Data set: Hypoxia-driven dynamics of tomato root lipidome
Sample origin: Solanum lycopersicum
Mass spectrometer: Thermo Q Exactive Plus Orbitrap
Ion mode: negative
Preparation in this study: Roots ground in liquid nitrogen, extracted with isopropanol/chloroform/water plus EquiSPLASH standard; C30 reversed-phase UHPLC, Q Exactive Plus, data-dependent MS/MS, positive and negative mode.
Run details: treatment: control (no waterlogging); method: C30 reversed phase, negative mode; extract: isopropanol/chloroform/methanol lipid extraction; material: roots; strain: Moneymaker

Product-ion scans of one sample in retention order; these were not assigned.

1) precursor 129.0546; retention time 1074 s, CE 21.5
peak(58.9785, 15)
peak(64.9593, 15)
peak(84.9838, 24)
peak(85.0280, 61)
peak(85.8660, 16)
peak(99.9243, 100)
peak(101.0229, 29)

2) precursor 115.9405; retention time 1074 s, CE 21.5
peak(99.9244, 100)

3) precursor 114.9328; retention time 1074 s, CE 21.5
peak(68.9942, 13)
peak(97.9299, 12)
peak(99.9243, 60)
peak(103.8797, 1)
peak(111.1522, 1)
peak(114.9327, 100)

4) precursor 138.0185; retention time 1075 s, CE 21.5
peak(108.0202, 10)
peak(138.0184, 100)

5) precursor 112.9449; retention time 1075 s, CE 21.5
peak(59.0487, 1)
peak(68.9943, 100)

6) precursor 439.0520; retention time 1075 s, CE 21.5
peak(68.9943, 8)
peak(112.9842, 68)
peak(160.9291, 6)
peak(194.8167, 6)
peak(224.8580, 7)
peak(240.1447, 6)
peak(321.0691, 7)
peak(325.0588, 100)
peak(325.0933, 12)

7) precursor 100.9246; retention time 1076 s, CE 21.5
peak(70.7798, 5)
peak(100.9246, 100)

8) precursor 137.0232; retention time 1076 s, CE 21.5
peak(93.0331, 90)
peak(108.0206, 13)
peak(137.0233, 100)

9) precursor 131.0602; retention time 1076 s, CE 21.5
peak(59.0124, 3)
peak(59.9298, 3)
peak(65.0536, 3)
peak(77.9994, 3)
peak(85.0645, 6)
peak(87.0437, 20)
peak(98.9380, 4)
peak(99.9245, 24)
peak(113.0228, 4)
peak(113.9249, 87)
peak(131.0604, 100)

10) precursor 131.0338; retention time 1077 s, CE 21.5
peak(71.0396, 4)
peak(73.0775, 4)
peak(85.0644, 5)
peak(87.0436, 23)
peak(98.9379, 6)
peak(99.9244, 26)
peak(113.9249, 100)
peak(131.0340, 11)

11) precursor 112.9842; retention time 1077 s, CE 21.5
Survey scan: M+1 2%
peak(59.0488, 1)
peak(68.9942, 100)
peak(112.9843, 10)

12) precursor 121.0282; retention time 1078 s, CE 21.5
peak(88.0434, 3)
peak(94.0284, 5)
peak(121.0282, 100)

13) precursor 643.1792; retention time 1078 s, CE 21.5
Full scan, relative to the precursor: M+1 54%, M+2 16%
peak(59.0544, 4)
peak(70.9476, 18)
peak(100.9321, 21)
peak(115.9194, 44)
peak(158.9744, 100)
peak(164.8942, 4)
peak(178.8338, 3)
peak(205.9095, 4)

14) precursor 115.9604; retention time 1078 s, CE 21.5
peak(70.8530, 11)
peak(99.9243, 100)

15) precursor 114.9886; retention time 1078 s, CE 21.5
peak(68.9942, 12)
peak(93.9669, 1)
peak(97.9301, 13)
peak(99.9244, 100)
peak(114.9885, 2)

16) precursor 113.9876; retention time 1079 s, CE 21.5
peak(57.0331, 2)
peak(59.0487, 5)
peak(68.9943, 100)
peak(69.9976, 91)
peak(97.9298, 35)
peak(113.9874, 19)

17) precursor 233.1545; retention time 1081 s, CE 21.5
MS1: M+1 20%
peak(70.8898, 4)
peak(83.0486, 2)
peak(144.1014, 1)
peak(201.9402, 1)
peak(233.1541, 100)

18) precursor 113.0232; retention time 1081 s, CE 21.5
peak(59.0487, 2)
peak(68.9943, 100)

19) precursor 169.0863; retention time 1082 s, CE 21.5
peak(71.0125, 32)
peak(79.9036, 9)
peak(125.0596, 12)
peak(125.0958, 100)
peak(136.1792, 9)
peak(169.0858, 62)

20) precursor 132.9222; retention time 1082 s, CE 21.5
peak(100.9322, 10)
peak(115.9194, 100)
peak(116.9194, 4)
peak(132.9223, 20)

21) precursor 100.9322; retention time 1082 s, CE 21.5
peak(70.8950, 1)
peak(100.9322, 100)

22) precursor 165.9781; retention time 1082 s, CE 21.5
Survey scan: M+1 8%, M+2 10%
peak(57.9745, 1)
peak(134.0059, 1)
peak(165.9781, 100)

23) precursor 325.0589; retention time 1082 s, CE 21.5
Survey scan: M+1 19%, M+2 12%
peak(161.0170, 1)
peak(162.0247, 30)
peak(163.0325, 15)
peak(325.0588, 100)

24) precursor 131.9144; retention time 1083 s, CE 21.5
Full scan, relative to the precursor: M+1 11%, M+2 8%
peak(69.9835, 6)
peak(99.9243, 6)
peak(100.9321, 6)
peak(115.9194, 100)

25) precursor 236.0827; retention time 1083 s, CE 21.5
peak(91.9300, 27)
peak(103.9188, 26)
peak(103.9392, 6)
peak(112.9066, 7)
peak(145.9296, 9)
peak(174.0089, 25)
peak(176.0243, 80)
peak(178.0401, 100)
peak(190.9280, 7)
peak(228.0574, 7)
peak(236.0835, 24)

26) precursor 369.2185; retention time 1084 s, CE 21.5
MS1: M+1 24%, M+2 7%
peak(56.0751, 12)
peak(70.8763, 44)
peak(154.1354, 13)
peak(227.7403, 15)
peak(233.1658, 73)
peak(295.1824, 100)

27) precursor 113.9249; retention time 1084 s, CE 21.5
peak(59.0486, 1)
peak(61.9457, 1)
peak(68.9943, 37)
peak(69.9976, 32)
peak(71.0462, 3)
peak(71.0505, 1)
peak(97.9299, 12)
peak(113.9249, 100)

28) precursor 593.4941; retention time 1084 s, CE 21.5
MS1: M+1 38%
peak(65.9454, 5)
peak(257.7599, 1)
peak(473.1564, 1)
peak(475.4594, 1)
peak(593.4943, 100)

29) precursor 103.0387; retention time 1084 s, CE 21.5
peak(57.0331, 100)
peak(59.0487, 20)
peak(99.9245, 21)
peak(100.9245, 45)
peak(103.0387, 36)

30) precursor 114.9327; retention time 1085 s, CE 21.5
peak(68.9943, 13)
peak(71.0485, 1)
peak(76.0354, 1)
peak(84.0646, 1)
peak(97.9298, 11)
peak(99.9244, 65)
peak(99.9545, 1)
peak(114.9328, 100)

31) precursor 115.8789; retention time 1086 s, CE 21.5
peak(99.9243, 100)
peak(115.8770, 5)

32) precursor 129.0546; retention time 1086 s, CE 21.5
peak(55.9919, 13)
peak(84.9375, 25)
peak(85.0280, 32)
peak(99.9243, 100)
peak(129.0546, 28)

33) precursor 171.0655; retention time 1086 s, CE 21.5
peak(127.0752, 100)
peak(151.1980, 12)
peak(171.0655, 61)

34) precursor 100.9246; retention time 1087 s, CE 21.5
peak(99.9243, 27)
peak(100.8986, 1)
peak(100.9247, 26)
peak(100.9322, 100)

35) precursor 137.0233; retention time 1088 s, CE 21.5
peak(66.0480, 8)
peak(93.0331, 100)
peak(108.0201, 16)
peak(137.0233, 93)

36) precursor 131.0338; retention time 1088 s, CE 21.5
peak(69.9913, 3)
peak(70.8907, 19)
peak(70.8946, 7)
peak(85.0647, 8)
peak(87.0437, 17)
peak(98.9378, 5)
peak(99.9244, 30)
peak(113.9249, 100)
peak(131.0343, 6)

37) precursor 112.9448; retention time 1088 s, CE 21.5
peak(59.0487, 1)
peak(68.9943, 100)

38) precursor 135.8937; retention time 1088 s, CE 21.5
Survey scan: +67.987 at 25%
peak(70.2746, 3)
peak(70.5852, 20)
peak(93.0330, 5)
peak(110.3209, 3)
peak(126.5876, 3)
peak(135.8936, 100)

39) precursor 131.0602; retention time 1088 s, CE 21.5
peak(52.0517, 3)
peak(85.0643, 5)
peak(87.0437, 18)
peak(98.9382, 6)
peak(99.9244, 32)
peak(100.9722, 3)
peak(113.9249, 89)
peak(128.0222, 3)
peak(131.0604, 100)

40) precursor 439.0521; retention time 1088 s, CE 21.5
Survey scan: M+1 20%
peak(58.9354, 8)
peak(70.9525, 8)
peak(90.0756, 9)
peak(104.9199, 8)
peak(112.9843, 83)
peak(163.0317, 10)
peak(325.0594, 100)

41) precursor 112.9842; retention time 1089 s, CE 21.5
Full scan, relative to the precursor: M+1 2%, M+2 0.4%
peak(59.0488, 1)
peak(68.9943, 100)
peak(112.9843, 10)

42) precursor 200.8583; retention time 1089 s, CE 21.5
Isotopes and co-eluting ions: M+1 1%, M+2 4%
peak(99.9243, 8)
peak(200.8583, 100)

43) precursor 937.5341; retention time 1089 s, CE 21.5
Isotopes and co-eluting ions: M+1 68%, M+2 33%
peak(70.9793, 2)
peak(297.3692, 1)
peak(483.2048, 1)
peak(495.2509, 1)
peak(526.1918, 1)
peak(541.2100, 19)
peak(541.2939, 1)
peak(572.1954, 1)
peak(612.2217, 2)
peak(613.2295, 3)
peak(703.3576, 1)
peak(891.5253, 8)
peak(937.5339, 100)

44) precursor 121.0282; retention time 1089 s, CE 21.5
peak(65.9006, 4)
peak(100.0646, 4)
peak(121.0283, 100)

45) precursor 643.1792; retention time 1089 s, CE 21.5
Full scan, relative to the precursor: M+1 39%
peak(61.9341, 3)
peak(100.9322, 21)
peak(115.9194, 46)
peak(140.1773, 3)
peak(158.9744, 100)
peak(283.0836, 3)
peak(326.9070, 3)
peak(527.5016, 4)

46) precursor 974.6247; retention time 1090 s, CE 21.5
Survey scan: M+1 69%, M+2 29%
peak(71.0121, 3)
peak(100.9322, 15)
peak(115.9194, 41)
peak(116.9269, 1)
peak(156.9805, 1)
peak(158.9745, 100)
peak(163.0326, 1)
peak(628.7244, 1)

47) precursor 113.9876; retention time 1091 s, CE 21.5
peak(59.0485, 2)
peak(68.9943, 100)
peak(69.9976, 77)
peak(97.9298, 37)
peak(113.9876, 16)

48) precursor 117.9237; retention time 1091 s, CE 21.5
peak(99.9244, 62)
peak(100.9245, 10)
peak(101.9228, 3)
peak(117.9273, 100)

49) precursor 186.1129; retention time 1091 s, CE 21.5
peak(59.0121, 4)
peak(100.0661, 4)
peak(125.0959, 70)
peak(142.8966, 20)
peak(154.9869, 4)
peak(158.8920, 42)
peak(186.1127, 100)

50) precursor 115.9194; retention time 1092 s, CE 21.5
peak(99.9243, 12)
peak(115.9194, 100)

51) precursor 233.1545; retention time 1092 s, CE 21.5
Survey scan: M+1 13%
peak(61.0315, 1)
peak(83.0487, 2)
peak(122.0195, 1)
peak(188.9404, 1)
peak(233.1542, 100)

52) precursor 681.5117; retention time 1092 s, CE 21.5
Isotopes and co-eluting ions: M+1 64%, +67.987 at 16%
peak(83.0486, 44)
peak(151.9611, 29)
peak(279.2332, 62)
peak(408.1469, 30)
peak(410.1242, 30)
peak(481.3472, 40)
peak(681.5031, 100)

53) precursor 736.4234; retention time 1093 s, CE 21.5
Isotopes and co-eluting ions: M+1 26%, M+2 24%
peak(99.9244, 100)
peak(100.9319, 21)
peak(115.9195, 56)
peak(116.9275, 15)
peak(144.9219, 49)
peak(145.9299, 22)
peak(150.0500, 11)
peak(230.0325, 8)
peak(279.2342, 12)
peak(355.1588, 27)
peak(356.1662, 12)
peak(412.1904, 21)
peak(432.5310, 9)
peak(436.1921, 11)
peak(667.2404, 9)
peak(691.4152, 23)
peak(736.4189, 13)

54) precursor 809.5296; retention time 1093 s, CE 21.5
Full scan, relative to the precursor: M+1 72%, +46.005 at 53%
peak(163.0325, 100)
peak(545.2843, 19)
peak(809.5294, 3)

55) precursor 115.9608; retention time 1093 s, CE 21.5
peak(99.9243, 100)
peak(115.9622, 5)

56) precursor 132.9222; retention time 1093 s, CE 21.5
peak(100.9322, 9)
peak(115.9194, 100)
peak(116.9196, 4)
peak(132.9222, 19)

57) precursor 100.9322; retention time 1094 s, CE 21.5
peak(99.9244, 24)
peak(100.9023, 1)
peak(100.9247, 22)
peak(100.9322, 100)
peak(100.9658, 1)

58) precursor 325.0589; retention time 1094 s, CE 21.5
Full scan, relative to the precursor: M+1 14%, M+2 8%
peak(70.8982, 1)
peak(161.0169, 1)
peak(162.0247, 30)
peak(163.0325, 15)
peak(325.0588, 100)

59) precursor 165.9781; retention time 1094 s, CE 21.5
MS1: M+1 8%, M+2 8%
peak(57.9745, 1)
peak(134.0057, 1)
peak(165.9781, 100)

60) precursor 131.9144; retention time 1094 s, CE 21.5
peak(99.9243, 5)
peak(100.9322, 6)
peak(115.9194, 100)
